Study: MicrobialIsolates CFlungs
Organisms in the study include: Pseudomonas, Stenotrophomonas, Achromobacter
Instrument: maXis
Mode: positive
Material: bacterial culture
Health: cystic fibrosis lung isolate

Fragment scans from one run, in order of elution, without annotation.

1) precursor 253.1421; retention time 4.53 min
m/z=210.100, I=61
m/z=237.113, I=270
m/z=238.117, I=69
m/z=239.120, I=48
m/z=253.144, I=999

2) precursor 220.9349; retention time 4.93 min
m/z=152.046, I=92
m/z=179.060, I=995
m/z=180.056, I=55
m/z=207.055, I=999

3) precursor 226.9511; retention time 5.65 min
m/z=159.068, I=999
m/z=172.079, I=328
m/z=173.085, I=139
m/z=179.062, I=135
m/z=184.077, I=205
m/z=185.080, I=223
m/z=207.056, I=365

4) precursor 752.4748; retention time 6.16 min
m/z=266.152, I=999
m/z=267.154, I=201
m/z=268.155, I=20
m/z=284.162, I=49
m/z=509.314, I=342
m/z=510.317, I=169
m/z=511.315, I=31

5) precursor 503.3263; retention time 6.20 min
m/z=172.072, I=42
m/z=244.170, I=999
m/z=245.175, I=249
m/z=246.177, I=46
m/z=258.146, I=41
m/z=260.166, I=579
m/z=261.170, I=87

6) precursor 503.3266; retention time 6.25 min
m/z=159.068, I=23
m/z=244.170, I=999
m/z=245.173, I=152
m/z=246.175, I=21
m/z=260.165, I=809
m/z=261.168, I=135

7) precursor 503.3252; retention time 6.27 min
m/z=159.068, I=21
m/z=244.171, I=999
m/z=245.173, I=178
m/z=260.165, I=782
m/z=261.168, I=126

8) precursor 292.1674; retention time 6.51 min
m/z=125.093, I=64
m/z=134.060, I=61
m/z=160.042, I=56
m/z=162.057, I=100
m/z=174.052, I=96
m/z=178.049, I=163
m/z=188.068, I=54
m/z=230.155, I=58
m/z=240.150, I=74
m/z=258.147, I=211
m/z=259.149, I=86
m/z=260.153, I=63
m/z=276.159, I=606
m/z=277.165, I=92
m/z=290.175, I=213
m/z=292.167, I=999

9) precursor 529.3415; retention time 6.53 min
m/z=159.070, I=47
m/z=257.170, I=23
m/z=258.186, I=381
m/z=259.189, I=50
m/z=260.163, I=200
m/z=261.165, I=42
m/z=270.186, I=999
m/z=271.188, I=216
m/z=272.157, I=27
m/z=272.180, I=38

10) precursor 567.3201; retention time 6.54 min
m/z=125.097, I=90
m/z=127.111, I=32
m/z=132.044, I=53
m/z=134.061, I=47
m/z=160.040, I=53
m/z=162.057, I=39
m/z=174.091, I=26
m/z=176.071, I=32
m/z=178.050, I=102
m/z=230.154, I=35
m/z=240.139, I=22
m/z=258.150, I=251
m/z=259.153, I=47
m/z=276.160, I=999
m/z=277.164, I=143
m/z=292.168, I=136
m/z=293.183, I=49
m/z=298.143, I=49

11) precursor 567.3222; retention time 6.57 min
m/z=125.096, I=63
m/z=127.114, I=44
m/z=132.045, I=54
m/z=134.062, I=60
m/z=162.053, I=65
m/z=178.052, I=94
m/z=230.153, I=52
m/z=240.140, I=49
m/z=258.150, I=279
m/z=259.151, I=36
m/z=270.185, I=35
m/z=276.160, I=999
m/z=277.163, I=156
m/z=292.167, I=180
m/z=293.179, I=66
m/z=294.188, I=37
m/z=298.142, I=142
m/z=299.146, I=37

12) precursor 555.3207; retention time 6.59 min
m/z=258.185, I=59
m/z=270.187, I=140
m/z=271.184, I=58
m/z=280.168, I=293
m/z=281.137, I=51
m/z=281.168, I=42
m/z=282.147, I=296
m/z=283.151, I=64
m/z=297.293, I=69
m/z=298.142, I=999
m/z=299.147, I=115
m/z=300.154, I=43
m/z=555.321, I=39

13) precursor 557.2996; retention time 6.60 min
m/z=280.168, I=87
m/z=282.146, I=358
m/z=283.150, I=91
m/z=298.142, I=999
m/z=299.145, I=190
m/z=300.147, I=39
m/z=316.153, I=21

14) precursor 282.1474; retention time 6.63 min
m/z=147.074, I=40
m/z=175.064, I=114
m/z=282.147, I=999

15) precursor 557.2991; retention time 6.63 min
m/z=280.166, I=22
m/z=281.169, I=24
m/z=282.147, I=374
m/z=283.148, I=48
m/z=298.142, I=999
m/z=299.144, I=184
m/z=300.157, I=26
m/z=316.154, I=21

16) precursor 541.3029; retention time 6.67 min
m/z=162.053, I=24
m/z=184.077, I=30
m/z=258.186, I=198
m/z=259.189, I=45
m/z=270.190, I=34
m/z=280.167, I=422
m/z=281.133, I=22
m/z=281.171, I=92
m/z=282.146, I=999
m/z=283.150, I=187
m/z=284.163, I=289
m/z=285.168, I=71
m/z=286.180, I=324
m/z=287.181, I=46

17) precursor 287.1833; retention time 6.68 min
m/z=130.066, I=142
m/z=158.059, I=651
m/z=159.067, I=648
m/z=162.055, I=320
m/z=172.075, I=284
m/z=173.077, I=129
m/z=174.053, I=298
m/z=175.062, I=542
m/z=176.069, I=158
m/z=184.075, I=267
m/z=188.068, I=210
m/z=198.089, I=180
m/z=200.070, I=230
m/z=201.078, I=253
m/z=202.086, I=153
m/z=212.105, I=262
m/z=285.168, I=328
m/z=287.182, I=999

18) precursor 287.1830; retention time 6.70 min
m/z=130.065, I=142
m/z=144.042, I=118
m/z=158.060, I=606
m/z=159.068, I=547
m/z=160.073, I=282
m/z=162.055, I=127
m/z=172.076, I=365
m/z=174.056, I=119
m/z=175.064, I=501
m/z=176.070, I=187
m/z=183.070, I=113
m/z=184.076, I=262
m/z=186.092, I=121
m/z=198.091, I=157
m/z=201.078, I=187
m/z=202.086, I=160
m/z=285.161, I=194
m/z=287.184, I=999

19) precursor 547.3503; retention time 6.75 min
m/z=159.066, I=24
m/z=260.165, I=26
m/z=270.183, I=28
m/z=271.190, I=31
m/z=274.180, I=999
m/z=275.183, I=225
m/z=276.185, I=33
m/z=286.180, I=189
m/z=287.181, I=40
m/z=288.194, I=104
m/z=289.200, I=21

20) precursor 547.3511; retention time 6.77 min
m/z=172.077, I=38
m/z=175.061, I=38
m/z=258.189, I=51
m/z=259.185, I=24
m/z=260.165, I=361
m/z=268.174, I=30
m/z=270.180, I=26
m/z=271.191, I=30
m/z=274.179, I=999
m/z=275.182, I=224
m/z=276.186, I=44
m/z=285.165, I=24
m/z=286.179, I=256
m/z=287.188, I=67
m/z=288.195, I=95
m/z=289.197, I=42

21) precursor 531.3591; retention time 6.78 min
m/z=159.069, I=20
m/z=258.185, I=92
m/z=260.164, I=62
m/z=270.185, I=130
m/z=271.189, I=37
m/z=274.181, I=999
m/z=275.182, I=161

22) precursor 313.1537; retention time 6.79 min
m/z=158.960, I=26
m/z=159.066, I=33
m/z=198.091, I=115
m/z=199.097, I=26
m/z=311.184, I=36
m/z=313.153, I=999

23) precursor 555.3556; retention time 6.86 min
m/z=159.070, I=53
m/z=172.074, I=41
m/z=268.171, I=218
m/z=269.175, I=85
m/z=270.185, I=999
m/z=271.187, I=167
m/z=272.187, I=22
m/z=274.184, I=32
m/z=286.180, I=658
m/z=287.183, I=204
m/z=290.152, I=24
m/z=292.158, I=39

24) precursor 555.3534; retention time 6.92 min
m/z=172.079, I=80
m/z=200.950, I=54
m/z=260.159, I=118
m/z=268.168, I=332
m/z=270.183, I=999
m/z=271.187, I=365
m/z=282.145, I=66
m/z=286.180, I=746
m/z=287.187, I=189
m/z=288.194, I=58
m/z=290.150, I=163
m/z=292.165, I=140
m/z=295.189, I=73
m/z=296.198, I=102

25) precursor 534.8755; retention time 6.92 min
m/z=159.067, I=38
m/z=185.081, I=23
m/z=268.169, I=999
m/z=269.172, I=150
m/z=270.184, I=739
m/z=271.189, I=100
m/z=272.200, I=26
m/z=274.181, I=46
m/z=398.893, I=23

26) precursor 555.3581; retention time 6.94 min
m/z=159.062, I=42
m/z=184.079, I=21
m/z=185.084, I=21
m/z=198.089, I=46
m/z=268.171, I=273
m/z=269.173, I=83
m/z=270.186, I=780
m/z=271.189, I=166
m/z=272.191, I=33
m/z=284.202, I=75
m/z=285.206, I=36
m/z=286.181, I=999
m/z=287.183, I=191
m/z=288.189, I=23
m/z=290.149, I=21
m/z=293.175, I=23
m/z=294.184, I=80

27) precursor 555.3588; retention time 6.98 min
m/z=268.170, I=42
m/z=270.187, I=999
m/z=271.190, I=191
m/z=272.194, I=21
m/z=284.201, I=58
m/z=286.181, I=987
m/z=287.184, I=211
m/z=288.189, I=40

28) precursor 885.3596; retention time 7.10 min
m/z=557.166, I=29
m/z=614.185, I=59
m/z=615.187, I=38
m/z=616.182, I=999
m/z=617.183, I=327
m/z=618.186, I=68
m/z=883.361, I=20
m/z=885.359, I=199

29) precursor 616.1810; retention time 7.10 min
m/z=498.155, I=60
m/z=499.155, I=18
m/z=555.173, I=25
m/z=557.167, I=599
m/z=558.172, I=195
m/z=559.170, I=50
m/z=560.176, I=33
m/z=614.182, I=58
m/z=616.180, I=999

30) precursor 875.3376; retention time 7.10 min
m/z=557.169, I=27
m/z=614.180, I=99
m/z=615.189, I=30
m/z=616.180, I=999
m/z=617.182, I=460
m/z=618.182, I=78
m/z=619.171, I=26
m/z=619.202, I=29
m/z=873.323, I=30
m/z=875.339, I=118
